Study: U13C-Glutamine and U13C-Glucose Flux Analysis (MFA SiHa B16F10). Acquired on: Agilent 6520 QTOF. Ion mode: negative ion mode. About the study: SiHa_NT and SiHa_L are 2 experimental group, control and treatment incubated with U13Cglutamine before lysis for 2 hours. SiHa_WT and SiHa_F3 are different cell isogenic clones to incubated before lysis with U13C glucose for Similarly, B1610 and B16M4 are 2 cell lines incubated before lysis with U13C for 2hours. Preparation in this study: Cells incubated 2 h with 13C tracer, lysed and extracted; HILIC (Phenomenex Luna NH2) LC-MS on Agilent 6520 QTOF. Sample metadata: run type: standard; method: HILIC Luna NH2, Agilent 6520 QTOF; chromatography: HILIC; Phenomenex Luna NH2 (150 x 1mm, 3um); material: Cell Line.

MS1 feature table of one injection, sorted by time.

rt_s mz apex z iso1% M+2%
1781 473.284 1.0e3 - - -
1781 294.106 9.6e2 - - -
1782 267.146 1.4e3 - - -
1782 795.313 1.1e3 - - -
1782 297.034 9.7e2 - - -
1784 214.916 1.3e3 - - -
1784 407.158 1.0e3 - - -
1784 495.443 9.4e2 2 60 -
1785 249.036 1.9e3 - - -
1785 276.102 1.3e3 - - -
1788 325.032 2.3e3 - - -
1788 351.099 1.1e3 - - -
1789 274.882 2.1e3 - - -
1789 272.885 1.0e3 - - -
1789 171.140 9.3e2 - - -
1791 286.105 1.2e3 - - -
1791 407.260 1.0e3 - - -
1791 390.970 9.9e2 - - -
1792 465.154 1.9e3 - - -
1792 234.077 1.2e3 - - -
1793 361.191 1.7e3 - - -
1794 196.996 1.7e3 - - -
1794 284.269 1.3e3 - - -
1796 325.028 2.0e3 - - -
1797 276.102 1.3e3 - - -
1797 407.159 1.0e3 - - -
1798 435.971 9.9e2 - - -
1799 263.103 1.5e3 - - -
1799 448.993 1.1e3 - - -
1800 272.882 1.2e3 - - -
1801 345.088 1.0e3 - - -
1802 494.955 1.4e3 - - -
1802 288.911 1.4e3 - - -
1803 173.078 1.1e3 - - -
1803 841.479 1.0e3 - - -
1803 212.078 9.7e2 - - -
1804 294.888 1.3e3 - - -
1804 831.287 1.2e3 - - -
1805 667.515 2.1e3 1 50 -
1805 585.349 9.5e2 - - -
1806 277.121 1.7e3 - - -
1806 293.893 1.7e3 - - -
1806 234.080 1.2e3 - - -
1806 830.289 9.8e2 - - -
1807 599.232 1.5e3 - - -
1807 494.948 1.3e3 - - -
1807 199.172 9.8e2 - - -
1809 157.126 1.2e3 - - -
1809 274.056 1.1e3 - - -
1810 351.096 9.6e2 - - -
1811 983.000 1.7e3 - - -
1811 225.080 1.3e3 - - -
1812 272.885 1.1e3 - - -
1813 210.933 2.2e3 - - -
1813 443.131 1.1e3 - - -
1814 829.288 1.5e3 - - -
1814 795.312 1.4e3 - - -
1814 446.256 9.3e2 - - -
1816 294.891 1.3e3 - - -
1816 120.037 1.1e3 - - -
1816 525.341 1.1e3 - - -
1816 312.904 9.6e2 - - -
1817 319.144 9.6e2 - - -
1818 414.875 2.2e3 - - -
1818 262.075 1.0e3 - - -
1820 291.103 2.0e3 - - -
1820 357.999 1.6e3 - - -
1820 234.924 1.4e3 - - -
1820 261.060 1.3e3 - - -
1820 294.895 1.1e3 - - -
1820 390.966 1.0e3 - - -
1820 416.270 9.9e2 - - -
1820 274.055 9.6e2 - - -
1820 514.949 9.4e2 - - -
1821 349.079 1.2e3 - - -
1821 345.082 1.0e3 - - -
1821 220.063 1.0e3 - - -
1822 443.134 1.3e3 - - -
1823 270.941 1.1e3 - - -
1823 367.361 1.1e3 - - -
1823 249.085 9.4e2 - - -
1825 276.103 9.7e2 - - -
1825 437.977 9.3e2 - - -
1826 225.079 1.3e3 - - -
1826 353.140 1.2e3 - - -
1826 345.088 1.1e3 - - -
1827 367.244 1.6e3 - - -
1827 682.535 1.2e3 - - -
1828 280.987 9.7e2 - - -
1829 327.029 1.2e3 - - -
1830 196.996 1.8e3 - - -
1830 366.159 1.0e3 - - -
1831 681.531 1.8e3 - - -
1832 290.066 1.5e3 - - -
1832 212.078 1.1e3 - - -
1832 667.514 1.0e3 - - -
1833 272.104 2.0e3 - - -
1833 345.013 1.5e3 - - -
1833 600.236 9.7e2 - - -
1835 440.875 1.5e3 - - -
1835 286.103 1.3e3 - - -
1835 276.098 1.1e3 - - -
1836 465.125 1.7e3 - - -
1836 351.098 1.1e3 - - -
1836 437.341 9.5e2 - - -
1837 352.859 1.9e3 - - -
1837 361.190 1.4e3 - - -
1837 176.897 1.0e3 - - -
1837 855.492 9.5e2 - - -
1837 968.003 9.4e2 - - -
1838 463.319 1.4e3 - - -
1839 288.917 1.1e3 - - -
1840 349.078 1.0e3 - - -
1840 120.033 9.9e2 - - -
1841 213.188 9.5e2 - - -
1841 479.300 9.4e2 - - -
1843 272.886 1.1e3 - - -
1843 416.265 1.0e3 - - -
1845 234.081 1.3e3 - - -
1845 262.077 9.3e2 - - -
1846 409.238 1.7e3 - - -
1847 249.038 2.2e3 - - -
1847 538.949 1.0e3 - - -
1848 286.050 1.1e3 - - -
1849 264.009 1.9e3 - - -
1849 290.060 1.2e3 - - -
1849 318.890 1.0e3 - - -
1849 312.904 1.0e3 - - -
1850 261.061 1.3e3 - - -
1852 261.126 1.1e3 - - -
1852 448.256 1.0e3 - - -
1852 132.998 9.6e2 - - -
1853 409.244 2.2e3 - - -
1853 956.973 2.0e3 - - -
1853 120.038 1.2e3 - - -
1854 220.066 1.4e3 - - -
1854 360.935 9.2e2 - - -
1855 291.103 2.1e3 - - -
1855 465.157 1.6e3 - - -
1857 276.102 1.1e3 - - -
1857 294.891 1.1e3 - - -
1858 266.151 1.3e3 - - -
1858 356.000 1.2e3 - - -
1858 345.088 1.2e3 - - -
1859 409.239 1.6e3 - - -
1860 407.162 9.3e2 - - -
1861 448.989 1.4e3 - - -
1862 463.323 1.3e3 - - -
1862 234.078 9.5e2 - - -
1863 235.182 1.2e3 - - -
1864 249.037 2.3e3 - - -
1864 272.105 1.5e3 - - -
1864 351.101 1.0e3 - - -
1866 290.067 1.5e3 - - -
1866 286.103 1.2e3 - - -
1866 196.908 1.2e3 - - -
1867 266.153 1.3e3 - - -
1867 297.034 9.4e2 - - -
1867 473.281 9.3e2 - - -
1868 377.187 1.1e3 - - -
1868 234.082 1.0e3 - - -
1869 353.143 1.2e3 - - -
1872 195.035 2.0e3 - - -
1872 225.081 1.2e3 - - -
1872 195.910 1.0e3 - - -
1872 288.071 9.2e2 - - -
1873 695.547 2.3e3 - - -
1873 235.184 1.0e3 - - -
1875 599.231 1.3e3 - - -
1875 494.944 1.3e3 - - -
1875 443.135 1.2e3 - - -
1877 465.157 1.6e3 - - -
1877 120.036 1.1e3 - - -
1879 463.326 1.3e3 - - -
1879 377.188 1.2e3 - - -
1880 696.551 1.1e3 - - -
1880 212.080 1.0e3 - - -
1881 443.129 1.3e3 - - -
1881 351.104 1.0e3 - - -
1881 194.058 1.0e3 - - -
1882 345.013 1.3e3 - - -
1882 220.068 1.0e3 - - -
1883 345.093 1.1e3 - - -
1884 983.004 1.5e3 - - -
1884 274.057 1.1e3 - - -
1884 196.905 1.0e3 - - -
1884 327.032 9.7e2 - - -
1885 272.102 1.5e3 - - -
1885 286.102 1.4e3 - - -
1886 357.998 1.4e3 - - -
1886 350.113 9.7e2 - - -
1887 291.101 2.2e3 - - -
1887 395.867 1.7e3 - - -
1887 349.078 1.2e3 - - -
1887 272.884 1.1e3 - - -
1889 353.140 1.2e3 - - -
1889 288.916 1.1e3 - - -
1890 233.046 1.6e3 - - -
1891 409.241 2.1e3 - - -
1891 263.105 1.6e3 - - -
